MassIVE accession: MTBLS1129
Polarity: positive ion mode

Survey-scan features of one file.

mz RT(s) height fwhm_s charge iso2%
125.085 324 3.5e3 9 - -
554.274 324 1.6e4 3 1 7
453.168 324 6.2e3 4 1 -
437.193 325 2.1e4 3 1 5
555.271 325 5.2e3 3 - -
126.990 325 5.2e3 8 - -
277.216 325 3.6e3 3 - -
415.207 325 7.3e3 4 - -
514.318 325 3.4e3 4 1 -
217.104 325 3.2e3 16 - -
429.369 326 2.4e4 3 1 -
167.551 326 3.5e3 4 - -
346.196 326 2.1e4 2 1 -
346.200 327 1.9e4 3 1 -
293.210 327 4.4e3 3 - -
238.109 327 1.8e4 3 2 -
459.465 327 1.5e4 2 - -
159.077 327 4.9e3 3 - -
307.126 327 4.8e3 3 - -
325.137 327 4.1e3 3 - -
482.322 327 3.4e3 3 - -
168.026 328 4.7e3 4 - -
282.903 328 4.3e3 23 - -
395.324 328 4.0e3 3 1 -
370.295 328 6.6e3 3 1 -
407.238 328 3.8e3 3 - -
255.945 329 1.1e4 4 - -
351.184 329 6.0e3 4 1 -
301.176 329 4.6e3 1 - -
369.195 329 4.1e3 4 - -
603.531 329 3.3e3 8 - -
335.218 329 2.2e4 4 1 -
277.216 329 1.2e4 2 - -
295.226 329 1.0e4 4 1 -
337.235 330 8.7e3 8 1 -
293.207 330 6.1e3 6 1 -
126.994 330 4.5e3 3 - -
353.204 330 4.4e3 4 - -
225.090 330 2.1e4 3 - -
219.899 330 3.4e3 9 - -
399.212 330 5.4e3 4 1 -
375.190 331 1.7e4 2 - -
241.977 331 1.6e4 2 - -
188.918 331 1.5e4 1 - -
318.876 331 1.3e4 2 - -
316.052 331 1.3e4 1 - -
101.950 331 1.1e4 10 - -
273.951 331 5.8e3 4 - -
131.084 331 5.6e3 3 - -
177.105 331 5.1e3 4 - -
100.110 331 4.8e3 1 - -
77.037 331 3.9e3 1 - -
255.943 331 1.4e4 82 - -
539.209 331 1.2e4 3 - -
383.216 331 4.4e3 7 - -
125.083 331 3.3e3 5 - -
391.245 331 1.8e4 4 1 -
272.933 331 7.9e3 11 - -
493.277 331 3.8e3 3 1 -
386.263 331 3.5e3 3 - -
167.548 332 3.7e3 20 - -
531.264 332 1.1e4 2 1 -
318.298 332 8.2e3 3 - -
459.378 332 8.0e3 3 1 -
325.197 332 3.7e3 2 - -
256.168 333 1.0e4 4 1 -
236.999 333 4.9e3 9 - -
218.148 333 4.8e3 3 - -
168.024 333 3.6e3 60 - -
185.114 333 7.2e3 192 - -
301.214 334 3.9e3 10 - -
385.234 334 7.2e3 3 - -
401.198 334 5.6e3 3 1 -
218.151 334 4.8e3 4 - -
345.240 334 4.4e3 3 - -
327.229 334 3.7e3 3 - -
277.216 334 6.7e3 3 - -
351.183 334 4.8e3 3 - -
369.196 334 4.3e3 3 - -
335.218 335 2.0e4 3 1 -
455.384 335 9.7e3 3 1 -
272.936 335 7.5e3 3 - -
351.187 335 4.2e3 3 - -
219.896 335 3.2e3 8 - -
377.196 335 5.4e3 3 1 -
189.104 335 4.4e3 3 2 -
339.192 335 3.6e3 3 - -
361.233 335 7.2e3 5 1 -
303.230 335 4.4e3 3 - -
357.200 335 4.0e3 13 - -
217.104 336 3.4e3 10 - -
229.140 336 3.9e3 10 - -
375.214 336 3.7e3 3 - -
382.316 337 1.9e4 3 1 -
175.132 337 7.5e3 3 - -
149.058 337 4.0e3 2 - -
603.542 337 3.3e3 2 - -
468.309 337 9.8e3 3 1 -
321.131 337 3.8e3 3 - -
373.233 338 1.1e4 3 1 -
627.534 338 4.9e3 87 - -
319.156 338 4.1e3 3 - -
303.191 338 3.7e3 3 - -
350.254 339 5.0e3 7 1 16
256.954 340 3.6e3 11 - -
228.267 340 5.2e3 3 - -
218.151 340 4.5e3 3 - -
384.294 340 4.0e3 3 - -
389.246 341 3.5e3 3 - -
603.532 341 3.4e3 7 - -
325.200 341 7.6e3 3 - -
218.148 342 4.6e3 4 - -
300.288 342 1.8e4 3 - -
322.271 342 8.4e3 3 1 -
236.999 343 4.9e3 19 - -
125.083 343 4.0e3 12 - -
264.268 343 3.8e3 3 - -
252.266 343 4.9e3 3 - -
361.233 343 3.8e3 8 - -
229.139 343 3.6e3 8 - -
485.334 343 9.5e3 3 1 -
262.146 343 7.4e3 2 - -
507.310 343 3.4e3 3 - -
359.221 344 1.1e4 7 1 -
375.186 344 4.1e3 3 - -
375.181 344 4.4e3 5 - -
351.112 344 3.7e3 3 - -
105.032 344 3.4e3 3 - -
625.248 344 3.2e3 3 1 -
357.180 344 4.2e3 4 - -
305.113 344 3.3e3 3 - -
273.166 345 7.1e3 3 - -
441.208 345 3.2e3 3 - -
416.336 345 1.1e4 3 1 -
242.282 346 1.5e4 3 1 -
218.148 346 4.3e3 2 - -
325.198 347 1.1e4 3 1 -
603.534 347 3.5e3 17 - -
383.216 347 8.7e3 5 1 -
218.151 348 4.6e3 3 - -
154.004 348 3.2e3 86 - -
372.309 348 1.8e4 3 1 -
494.322 348 6.5e3 8 1 -
478.292 348 3.1e3 8 - -
258.278 348 1.0e4 3 1 -
360.288 348 5.7e3 3 - -
382.270 348 3.7e3 2 - -
304.298 349 1.2e4 3 1 -
282.903 349 4.4e3 13 - -
112.977 349 1.5e4 256 - -
218.148 349 4.0e3 4 - -
256.194 349 1.2e4 2 - -
256.954 349 3.9e3 6 - -
502.290 350 9.6e3 8 1 -
256.299 350 5.3e3 4 1 -
177.954 350 3.7e3 7 - -
322.294 350 7.8e3 3 1 -
315.192 350 3.9e3 3 - -
293.209 350 3.1e3 6 - -
277.236 351 1.0e4 4 1 -
200.199 351 3.6e3 7 - -
167.549 351 3.8e3 21 - -
511.159 351 1.3e4 4 1 7
357.179 351 1.2e4 4 - -
527.129 351 7.7e3 4 1 16
366.319 351 4.1e3 3 - -
302.304 352 8.8e3 2 - -
156.038 352 6.9e3 3 - -
321.261 352 1.5e4 3 - -
319.226 352 8.4e3 6 1 -
415.352 352 1.2e4 3 1 -
361.234 353 3.9e3 11 - -
355.209 353 8.4e3 3 - -
303.231 353 2.1e4 3 1 -
391.243 353 1.5e4 7 1 -
279.092 353 9.4e3 22 - -
218.151 353 4.7e3 3 - -
180.095 353 3.5e3 4 - -
452.318 353 3.3e3 3 1 -
359.191 354 1.4e4 2 - -
361.231 354 3.8e3 3 - -
520.337 354 7.6e3 3 1 -
263.198 354 4.9e3 3 - -
180.100 354 3.5e3 3 - -
442.352 355 9.1e3 3 1 -
125.083 355 3.9e3 8 - -
217.104 355 3.7e3 14 - -
359.223 355 1.0e4 2 - -
291.196 355 5.7e3 2 1 -
544.338 355 4.1e3 3 1 -
375.189 356 3.3e3 2 - -
354.280 356 3.2e3 6 - -
177.949 356 3.4e3 3 - -
229.139 357 3.9e3 8 - -
482.322 357 5.7e3 3 1 -
335.187 357 5.5e3 4 1 -
279.229 358 1.0e4 3 - -
398.328 358 7.8e3 3 1 -
369.351 358 6.3e3 75 1 12
225.911 358 4.5e3 52 - -
256.954 358 3.5e3 43 - -
218.148 358 4.4e3 7 - -
189.106 358 4.1e3 5 - -
272.933 359 7.4e3 6 - -
457.401 359 9.7e3 3 1 -
502.292 360 6.5e3 3 1 -
165.988 360 4.0e3 29 - -
568.337 360 3.3e3 4 - -
343.219 360 2.1e4 2 1 -
180.098 360 1.4e4 3 1 -
301.073 360 5.1e3 61 - -
285.221 360 1.2e4 3 1 -
313.230 360 5.1e3 3 1 -
267.210 360 3.7e3 4 - -
489.150 360 3.3e3 4 1 -
88.952 361 2.2e4 2 - -
188.918 361 1.3e4 1 - -
318.876 361 1.3e4 3 - -
273.956 361 7.4e3 3 - -
100.110 361 5.7e3 2 - -
192.939 361 5.5e3 1 - -
131.085 361 5.1e3 1 - -
136.084 361 4.2e3 3 - -
77.037 361 4.0e3 1 - -
81.520 361 2.3e4 179 - -
544.339 361 2.0e4 3 1 7
459.355 361 7.0e3 2 - -
291.646 361 5.3e3 3 2 -
542.324 361 4.1e3 3 - -
104.106 361 1.8e4 3 1 -
279.647 361 1.3e4 3 - -
327.076 361 5.2e3 2 1 -
176.553 363 3.2e3 40 - -
474.275 364 7.2e3 3 1 14
790.557 364 3.3e3 38 1 -
272.936 364 7.5e3 6 - -
339.193 364 1.1e4 3 1 -
330.336 364 7.8e3 3 1 -
237.002 364 3.9e3 2 - -
282.903 365 4.3e3 15 - -
448.342 365 4.0e3 3 1 -
125.084 365 4.3e3 11 - -
61.008 366 7.5e3 177 - -
217.104 366 3.7e3 6 - -
337.103 366 4.9e3 46 - -
341.207 366 1.9e4 5 - -
424.340 366 1.1e4 3 1 -
272.933 367 6.6e3 11 - -
235.169 367 1.5e4 3 1 -
82.014 367 5.0e3 55 - -
229.139 367 4.1e3 10 - -
218.148 367 3.9e3 3 - -
218.151 367 4.0e3 8 - -
374.307 368 6.6e3 3 1 -
309.207 368 5.1e3 3 - -
237.002 368 3.8e3 2 - -
376.214 369 7.8e3 4 1 -
209.153 369 4.0e3 4 - -
223.170 369 3.8e3 3 - -
317.178 370 1.9e4 4 1 -
319.222 370 1.4e4 5 - -
358.204 370 1.4e4 4 - -
342.226 370 1.1e4 4 - -
353.199 370 8.2e3 4 - -
261.219 370 7.5e3 4 1 -
137.131 370 3.6e3 4 - -
465.147 370 4.9e3 4 - -
243.210 370 4.8e3 5 1 -
301.076 370 4.4e3 3 - -
403.176 370 3.4e3 5 - -
267.648 370 1.2e4 3 2 -
104.106 370 1.2e4 4 - -
515.272 370 1.2e4 3 1 -
518.321 370 8.0e3 3 1 -
580.289 370 3.5e3 4 - -
291.231 371 8.3e3 3 1 -
225.911 371 4.6e3 11 - -
480.308 372 1.1e4 5 1 -
339.288 372 7.8e3 5 1 -
217.104 372 4.1e3 7 - -
236.999 373 4.1e3 15 - -
82.016 373 4.9e3 5 - -
365.206 373 4.1e3 6 - -
343.224 374 1.4e4 4 1 -
367.224 374 5.4e3 6 1 -
344.223 374 3.5e3 4 - -
366.224 374 3.3e3 4 - -
489.146 374 3.4e3 5 1 -
328.234 375 6.4e3 11 - -
796.539 375 1.1e4 3 1 12
267.210 375 9.4e3 5 1 -
125.082 375 4.2e3 3 - -
146.979 375 3.2e3 5 - -
305.245 375 1.4e4 4 1 -
329.246 375 1.4e4 3 1 -
383.190 375 5.1e3 12 - -
373.234 375 4.3e3 4 - -
341.180 375 1.6e4 5 1 -
325.206 375 3.9e3 4 1 -
757.469 376 1.1e4 3 1 11
331.181 376 6.7e3 4 1 -
253.232 376 3.8e3 3 - -
331.176 376 6.6e3 4 1 -
143.089 376 3.7e3 4 - -
336.309 376 2.2e4 4 1 -
279.229 376 1.9e4 2 - -
151.096 376 8.8e3 3 - -
375.205 376 5.4e3 3 - -
301.218 376 4.0e3 5 - -
380.336 377 1.1e4 4 1 -
454.291 377 8.5e3 3 - -
401.287 377 5.1e3 4 - -
691.462 377 4.6e3 4 - -
736.508 377 3.7e3 5 - -
729.416 377 3.3e3 5 1 -
647.435 378 8.1e3 4 - -
692.487 378 6.3e3 4 1 -
664.725 378 5.6e3 3 - -
685.393 378 5.1e3 4 1 -
179.141 378 4.0e3 4 - -
177.954 378 4.0e3 32 - -
276.654 378 1.6e4 3 - -
309.621 378 1.4e4 4 2 -
597.276 378 8.3e3 2 1 -
496.741 378 6.6e3 2 - -
301.633 378 5.4e3 4 2 -
459.249 378 4.0e3 4 - -
564.314 378 3.8e3 4 1 28
414.755 378 3.3e3 13 2 -
648.466 379 8.8e3 3 1 -
478.328 379 7.4e3 3 1 -
515.812 379 3.5e3 3 - -
603.411 379 1.2e4 4 - -
620.690 379 1.1e4 3 - -
648.460 379 8.7e3 5 1 -
321.182 379 5.0e3 3 2 -
374.200 379 4.5e3 3 - -
196.608 379 3.2e3 5 - -
402.356 379 8.6e3 3 1 -
641.368 379 7.9e3 4 - -
339.292 379 3.3e3 5 - -
604.436 380 1.2e4 4 - -
295.226 380 9.5e3 3 1 -
559.382 380 1.7e4 4 - -
576.655 380 1.5e4 3 - -
597.339 380 9.5e3 3 - -
435.305 380 8.2e3 3 2 -
280.653 380 4.1e3 3 - -
522.355 380 1.4e4 4 1 -
365.135 381 1.6e4 7 1 -
515.357 381 2.1e4 4 - -
332.331 381 1.6e4 3 1 -
560.412 381 1.5e4 4 1 7
532.618 381 1.4e4 3 - -
272.933 381 5.8e3 3 - -
299.169 381 5.4e3 3 2 -
561.410 381 4.5e3 5 1 -
553.312 381 9.1e3 4 1 -
488.585 381 5.4e3 3 - -
233.190 381 3.3e3 3 - -
399.251 382 2.3e4 3 - -
516.386 382 2.0e4 4 1 -
509.285 382 7.6e3 4 1 -
437.202 382 6.8e3 5 - -
301.215 382 5.6e3 4 - -
203.105 382 4.1e3 4 - -
255.140 382 3.7e3 4 - -
465.258 382 5.9e3 3 1 -
384.306 382 1.1e4 6 1 -
271.154 382 8.9e3 5 - -
315.180 382 5.3e3 4 1 -
328.238 382 5.2e3 3 - -
282.903 382 3.9e3 7 - -
319.223 382 3.7e3 9 1 -
121.064 382 3.3e3 4 - -
428.334 383 2.3e4 5 1 -
383.278 383 2.3e4 4 - -
356.280 383 5.2e3 5 - -
405.467 383 4.8e3 3 - -
377.204 383 4.7e3 5 - -
227.127 383 3.4e3 5 - -
318.209 383 5.6e3 4 - -
463.264 383 3.6e3 3 1 -
229.142 383 3.5e3 2 - -
341.180 384 6.1e3 3 - -
167.549 384 3.3e3 61 - -
125.084 384 5.4e3 23 - -
278.218 384 3.9e3 4 - -
284.330 385 9.9e3 4 1 -
272.933 385 5.8e3 11 - -
165.046 385 3.7e3 48 - -
218.151 385 3.5e3 5 - -
329.246 386 1.6e4 8 1 -
146.980 386 3.5e3 6 - -
752.521 386 4.1e3 3 - -
480.310 386 5.8e3 3 - -
372.347 387 6.8e3 3 - -
368.253 387 6.0e3 4 - -
480.306 387 5.9e3 3 - -
560.419 387 3.7e3 3 - -
